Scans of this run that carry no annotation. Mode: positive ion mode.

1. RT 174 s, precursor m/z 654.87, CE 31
strong (>30%): 644.77
medium (5-30%): 623.14 615.00 595.42 566.90 559.15 483.82
weak (<5%): 643.23 630.45 627.76 611.22 577.25 560.17 552.77 511.58 478.16 377.27 201.11

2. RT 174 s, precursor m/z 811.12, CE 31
strong (>30%): 799.28 792.03 789.20 786.36 777.18
medium (5-30%): 801.79 801.00 800.38 797.79 796.85 794.47 791.30 788.58 784.07 783.16 781.72 774.80 771.52

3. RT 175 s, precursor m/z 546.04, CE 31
strong (>30%): 536.25 532.63 522.02 515.88 511.51 483.95
medium (5-30%): 535.56 525.81 525.21 502.50 498.92 495.16 478.19 460.45 446.59 289.04 201.18 173.23

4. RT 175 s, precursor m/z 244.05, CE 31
strong (>30%): 198.04
medium (5-30%): 226.91
weak (<5%): 199.07

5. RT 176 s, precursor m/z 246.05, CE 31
strong (>30%): 200.02
medium (5-30%): 228.94 201.09 199.24

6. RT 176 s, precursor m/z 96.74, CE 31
strong (>30%): 79.17 69.16
medium (5-30%): 55.03
weak (<5%): 67.16

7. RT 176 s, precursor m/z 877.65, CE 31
strong (>30%): 840.71 832.76 830.85 824.77 791.94 726.82 726.17 716.93 694.17 693.28 517.86
medium (5-30%): 863.29 852.64 699.22 666.13 665.34 649.31 600.08

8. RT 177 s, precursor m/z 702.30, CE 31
strong (>30%): 665.62 664.79
medium (5-30%): 693.22 684.68 683.99 682.70 682.09 678.95 666.61 661.58 650.01 649.39 644.67 600.06 567.73 518.02 513.30 495.15

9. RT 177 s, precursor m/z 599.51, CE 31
strong (>30%): 590.57 586.26 568.57
medium (5-30%): 569.28 566.25 563.22 562.35 538.44 534.10 493.07 416.20 245.10 217.10
weak (<5%): 585.63 580.06 545.21 528.18 359.18

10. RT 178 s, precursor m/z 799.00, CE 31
strong (>30%): 787.41 786.66 753.00 717.48 711.40
medium (5-30%): 761.07 760.27 754.74 753.92 739.23 691.30 675.27 674.23 673.31 563.17 550.01 546.14 416.19

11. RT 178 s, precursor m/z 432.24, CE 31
strong (>30%): 415.16

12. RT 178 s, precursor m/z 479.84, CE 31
strong (>30%): 426.82 346.17
medium (5-30%): 469.16 458.89 454.43 416.16 346.83 337.56 268.25 245.18
weak (<5%): 449.39 422.52 338.29 332.32 328.92 282.23 259.69 217.17

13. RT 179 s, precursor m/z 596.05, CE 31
strong (>30%): 586.90 582.72 564.07
medium (5-30%): 562.92 535.01 488.69 416.21 245.08 217.18
weak (<5%): 567.72 565.31 558.41 557.76 546.15 545.14 531.17 530.34 528.10

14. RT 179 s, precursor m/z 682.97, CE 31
strong (>30%): 617.37 568.84 263.13 235.22
medium (5-30%): 673.33 669.47 660.45 648.29 642.03 612.91 611.06 606.05 605.22 599.38 578.19 568.24 449.28 333.94

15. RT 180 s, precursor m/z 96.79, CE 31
strong (>30%): 79.13 69.12 55.11
medium (5-30%): 67.02
weak (<5%): 97.12

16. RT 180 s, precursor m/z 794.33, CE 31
strong (>30%): 782.52 755.80 712.78
medium (5-30%): 781.61 776.22 767.86 750.45 749.65 748.54 732.23 713.54 706.86 691.25 674.24 599.61 563.19 543.15 416.22

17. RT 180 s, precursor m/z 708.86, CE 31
strong (>30%): 696.79 675.74 665.00 495.28 336.27 237.18
medium (5-30%): 697.65 693.31 679.31 670.72 665.84 661.14 659.18 594.32 578.31 496.35 465.31 269.20

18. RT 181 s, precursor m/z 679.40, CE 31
strong (>30%): 613.64 600.89 563.94 262.98 235.18
medium (5-30%): 668.42 665.81 655.85 638.49 609.84 609.20 606.57 604.98 578.22 557.77 543.04 449.41 334.10

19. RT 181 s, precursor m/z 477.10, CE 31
strong (>30%): 423.28 346.27
medium (5-30%): 466.39 455.36 451.06 416.21 338.16 337.53 332.24 328.78 282.03 268.11 245.02
weak (<5%): 449.32 347.31 323.41 259.46 217.19

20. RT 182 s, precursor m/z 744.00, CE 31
strong (>30%): 731.99 705.51 699.52 691.22 674.25 662.38 656.32
medium (5-30%): 732.80 728.46 709.03 708.38 700.75 673.33 657.09 563.20 546.16 545.39 416.18

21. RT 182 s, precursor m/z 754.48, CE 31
strong (>30%): 708.03 704.28 559.30
medium (5-30%): 745.31 741.04 739.81 738.71 699.62 670.07 650.98 648.62 630.29 602.63 601.88 596.02 577.30 560.31 478.17

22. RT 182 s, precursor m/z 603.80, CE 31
strong (>30%): 559.45
medium (5-30%): 595.88 593.15 592.40 590.65 589.93 588.75 587.96 583.22 578.24 577.14 563.61 558.73 532.16 531.23 488.47 478.18
weak (<5%): 201.05

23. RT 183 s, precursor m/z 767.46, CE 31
strong (>30%): 756.46 755.52 736.57 674.13 644.62 570.45 520.98
medium (5-30%): 752.41 739.73 728.08 698.95 687.24 682.07 681.38 669.92 663.68 645.29 605.95

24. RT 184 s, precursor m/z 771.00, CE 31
strong (>30%): 726.56 693.24
medium (5-30%): 746.06 724.71 724.10 720.49 717.74 716.93 699.20 694.03 684.13 664.41 608.36
weak (<5%): 725.86 695.19 687.29 650.17 600.01

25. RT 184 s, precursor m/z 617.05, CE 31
strong (>30%): 608.38 304.85
medium (5-30%): 609.40 395.29
weak (<5%): 594.62 593.85 591.49 590.28 587.03 569.87 569.04 511.40 454.16 453.15 412.19 394.27 354.36 305.91

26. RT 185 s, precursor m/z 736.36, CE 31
strong (>30%): 717.38 712.44 682.71 679.30 674.68 568.88 563.84 377.27
medium (5-30%): 723.09 718.31 711.23 683.47 611.64 605.41 547.32 476.18 447.18 393.20

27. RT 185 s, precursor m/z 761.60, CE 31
strong (>30%): 711.41 568.64
medium (5-30%): 749.60 748.13 718.04 717.25 712.45 707.37 706.65 679.41 648.18 630.31 605.36 577.30 564.05 560.30 559.24 478.13

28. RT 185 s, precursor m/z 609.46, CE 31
strong (>30%): 599.63 595.27 568.72
medium (5-30%): 598.72 597.28 591.60 590.59 578.17 577.20 566.28 565.56 564.05 560.22 559.39 538.54 532.26 495.51 478.08

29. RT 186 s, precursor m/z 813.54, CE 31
strong (>30%): 791.56 726.49 693.41
medium (5-30%): 790.78 779.46 778.45 766.94 766.24 717.06 699.33 649.57 537.66
weak (<5%): 786.52 718.01 687.32 684.11 600.02 389.93

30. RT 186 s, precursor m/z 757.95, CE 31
strong (>30%): 712.71 707.82 563.95
medium (5-30%): 744.56 706.89 703.70 703.05 675.09 674.42 631.24 630.21 606.52 600.78 577.29 560.24 559.14 478.22 377.33

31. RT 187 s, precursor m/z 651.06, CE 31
strong (>30%): 389.96
medium (5-30%): 632.74 618.79 582.32 565.29 564.38 454.17 390.90 345.38
weak (<5%): 620.56 619.67 590.30 583.32 569.18 439.47 325.22 296.32 295.64

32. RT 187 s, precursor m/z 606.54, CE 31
strong (>30%): 591.66 564.04
medium (5-30%): 596.04 595.35 594.69 590.52 578.09 577.18 562.80 560.25 559.08 534.84 532.48 492.19 488.54 478.19 423.24 201.15

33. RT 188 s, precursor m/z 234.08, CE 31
strong (>30%): 217.07

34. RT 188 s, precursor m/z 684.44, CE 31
strong (>30%): 644.78
medium (5-30%): 674.15 670.37 669.62 652.20 606.05 595.63 567.03 511.53 483.85
weak (<5%): 665.19 656.92 656.27 627.77 625.21 623.22 608.26 607.20

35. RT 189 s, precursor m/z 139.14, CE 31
strong (>30%): 139.09 121.11 111.19
medium (5-30%): 112.17 110.28 95.12 83.09
weak (<5%): 125.17 123.16 120.17 107.05 93.02 82.25 81.10 69.02

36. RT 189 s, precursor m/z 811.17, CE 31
strong (>30%): 801.83 801.00 800.24 799.12 798.13 792.67 791.45 790.36 788.96 785.16 783.28 762.13 761.18 750.11 748.08 745.11 743.25 551.51

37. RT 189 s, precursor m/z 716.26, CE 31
strong (>30%): 702.11 670.02 663.47 650.97 605.80 597.08 570.44 520.92
medium (5-30%): 704.19 699.68 651.75 634.79 610.19 602.01 562.15 561.28 559.23 556.54

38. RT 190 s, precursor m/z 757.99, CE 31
strong (>30%): 744.33 712.67 708.13 707.32 674.69 577.28 564.01 559.24
medium (5-30%): 742.17 737.59 725.57 724.77 713.51 630.17 606.52 600.74 560.25 478.16

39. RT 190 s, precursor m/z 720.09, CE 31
strong (>30%): 705.51 670.02 662.36 559.14 513.68
medium (5-30%): 706.65 704.53 699.58 665.57 648.21 630.26 624.24 605.23 577.30 560.13 556.17 550.54 478.19

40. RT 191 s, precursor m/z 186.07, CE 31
strong (>30%): 169.03 168.23 167.06 110.07
medium (5-30%): 170.11 158.19 157.08 154.02 152.98 151.14 149.13 143.09 140.19 139.11 130.18 126.14 123.17 111.06

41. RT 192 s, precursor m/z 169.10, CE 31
strong (>30%): 151.10 150.10
medium (5-30%): 141.06
weak (<5%): 136.96 123.19

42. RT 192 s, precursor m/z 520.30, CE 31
strong (>30%): 503.18

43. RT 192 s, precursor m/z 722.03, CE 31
strong (>30%): 711.37 679.52 663.45 660.36 617.16 605.71 571.07 570.30 568.59 561.62 520.98
medium (5-30%): 678.79 641.90 612.79 611.35 606.52 597.09 556.39

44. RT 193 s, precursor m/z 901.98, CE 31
strong (>30%): 852.79 852.09
medium (5-30%): 888.66 878.49 877.39 873.32 855.48 853.81 843.73 842.96 822.73 816.76 813.57 798.88 763.50 754.46 717.33 605.51

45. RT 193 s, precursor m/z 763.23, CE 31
strong (>30%): 724.01 691.06
medium (5-30%): 714.61
weak (<5%): 751.01 723.39 718.02 686.36 682.08 657.92 599.18

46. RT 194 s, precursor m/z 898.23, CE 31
strong (>30%): 845.25
medium (5-30%): 878.46 877.42 863.95 859.55 850.67 846.08 836.64 817.71 813.71 811.76 793.85 763.39 755.92 749.78 712.72 564.11 520.99

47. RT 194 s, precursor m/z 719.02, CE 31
strong (>30%): 706.96 675.04 674.43 663.55 606.03 570.49 561.64 556.60 520.99
medium (5-30%): 707.92 656.14 655.50 638.46 613.53 609.44 606.88 597.07 512.06

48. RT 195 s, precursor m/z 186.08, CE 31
strong (>30%): 169.06 168.24 167.11 110.05
medium (5-30%): 157.07 151.14 149.11 143.13 141.12 140.19 139.15 126.08 123.14 111.17
weak (<5%): 170.01 159.20 158.14 153.02

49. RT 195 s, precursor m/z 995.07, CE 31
strong (>30%): 928.14 866.67
medium (5-30%): 950.64 927.49 890.07
weak (<5%): 944.49 890.77 884.31 883.67 865.95 861.14 846.08 822.78 385.15

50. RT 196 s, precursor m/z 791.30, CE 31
strong (>30%): 778.38 777.49 751.23 745.29 729.03 724.28 708.22 707.43 706.21 608.33 607.36 559.15
medium (5-30%): 760.29 757.13 670.05 596.09 559.96 553.24

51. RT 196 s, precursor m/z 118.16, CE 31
strong (>30%): 72.09

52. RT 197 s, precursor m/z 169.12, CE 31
strong (>30%): 151.09 150.11
medium (5-30%): 141.22
weak (<5%): 137.08 123.14

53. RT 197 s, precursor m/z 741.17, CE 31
strong (>30%): 683.05 682.32 677.34 673.60 668.64 632.75 624.00 515.30
medium (5-30%): 732.07 687.39 678.31 660.57 659.64 651.47 633.51 619.08 548.21 435.23

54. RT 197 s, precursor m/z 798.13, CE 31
strong (>30%): 760.78 724.37 717.29 679.33 606.04 568.67
medium (5-30%): 784.74 778.24 777.20 760.03 755.26 736.21 707.21 706.31 625.35 608.37 607.06 605.26

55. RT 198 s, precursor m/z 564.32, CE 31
strong (>30%): 547.18

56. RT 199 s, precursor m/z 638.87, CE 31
strong (>30%): 617.25 612.83 611.23 605.73 599.40 568.70
medium (5-30%): 628.22 627.57 626.33 625.16 611.95 608.76 608.01 607.04 595.33 594.71 566.27 538.35

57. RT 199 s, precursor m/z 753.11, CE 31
strong (>30%): 679.04 678.31 622.04 613.04
medium (5-30%): 743.93 735.07 721.26 687.48 673.94 673.26 669.91 665.50 664.44 631.45 630.76 622.94 580.25
weak (<5%): 613.89

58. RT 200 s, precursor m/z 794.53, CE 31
strong (>30%): 755.98 750.00 733.02 732.35 724.39 712.71 707.27 706.22 674.68 625.34 608.26 607.28 600.80 563.99
medium (5-30%): 781.46 778.31 777.19 760.36

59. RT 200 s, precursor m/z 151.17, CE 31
strong (>30%): 124.11 123.06
medium (5-30%): 107.17

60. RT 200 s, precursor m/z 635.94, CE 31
strong (>30%): 625.27 613.67 609.45 608.38 607.02 606.28 600.74 595.73 591.56 564.01
medium (5-30%): 619.80 604.90 601.40 566.97 562.59 534.93 492.19 488.54

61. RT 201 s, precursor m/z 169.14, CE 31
strong (>30%): 151.10 150.14
medium (5-30%): 141.12 137.05
weak (<5%): 123.14

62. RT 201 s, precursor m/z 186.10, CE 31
strong (>30%): 169.04 168.30 167.06 140.13 110.04
medium (5-30%): 170.09 158.15 157.10 153.94 153.09 151.08 149.13 143.12 139.10 138.10 126.13 123.21 111.07

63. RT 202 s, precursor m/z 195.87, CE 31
strong (>30%): 163.95
medium (5-30%): 178.04 177.08
weak (<5%): 181.67 179.16 168.15 154.16 151.06

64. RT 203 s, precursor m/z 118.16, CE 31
strong (>30%): 72.10

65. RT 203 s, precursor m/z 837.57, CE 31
strong (>30%): 771.07 586.58
medium (5-30%): 825.74 810.17 809.41 770.42 764.98 753.25 752.43 650.67 641.74 630.16 587.52 577.26 559.27 551.37 478.16 377.25

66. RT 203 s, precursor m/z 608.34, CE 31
strong (>30%): 591.20
weak (<5%): 397.31 353.12

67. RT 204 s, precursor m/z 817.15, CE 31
strong (>30%): 800.22 799.39 758.65 583.33 447.18 387.19 319.15
medium (5-30%): 759.72 749.70 731.64 696.43 672.36 658.07 649.15 594.04 584.35 330.29 274.17

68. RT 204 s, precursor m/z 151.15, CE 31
strong (>30%): 123.12 107.08
medium (5-30%): 133.10 132.09 131.13 124.16 122.27 109.19 93.16
weak (<5%): 134.12

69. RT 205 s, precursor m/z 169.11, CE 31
strong (>30%): 151.10 150.09
medium (5-30%): 141.21 136.99
weak (<5%): 123.15

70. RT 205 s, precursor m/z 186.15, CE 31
strong (>30%): 169.06 168.22 167.07 110.07
medium (5-30%): 170.08 157.07 153.97 151.10 139.09 126.16 123.13
weak (<5%): 158.09 153.05 149.10 143.10 141.04 140.07 127.20

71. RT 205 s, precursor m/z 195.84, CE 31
strong (>30%): 163.92
medium (5-30%): 178.08 177.05
weak (<5%): 179.03 154.18 151.07

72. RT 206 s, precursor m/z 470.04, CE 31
strong (>30%): 453.27 452.27 451.40 450.35 427.02 425.25 422.84 397.13 396.19
medium (5-30%): 470.11 460.94 438.15 426.26 412.33 410.05 407.81 381.22 349.20

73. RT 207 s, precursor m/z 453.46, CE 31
strong (>30%): 436.35 435.38
medium (5-30%): 336.29 226.18 210.25 209.18
weak (<5%): 417.32

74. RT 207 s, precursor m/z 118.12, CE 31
strong (>30%): 72.11

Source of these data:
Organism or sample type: Rattus norvegicus
Acquired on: Thermo Q Exactive Orbitrap
Study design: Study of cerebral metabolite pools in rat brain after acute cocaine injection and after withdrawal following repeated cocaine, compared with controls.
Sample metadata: material: brain tissue; method: positive mode, reversed phase C18-PFP; chromatography: Reversed phase; ACE Excel 2 C18-PFP (100 x 2.1mm, 2um)
Data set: Cocaine administration and withdrawal
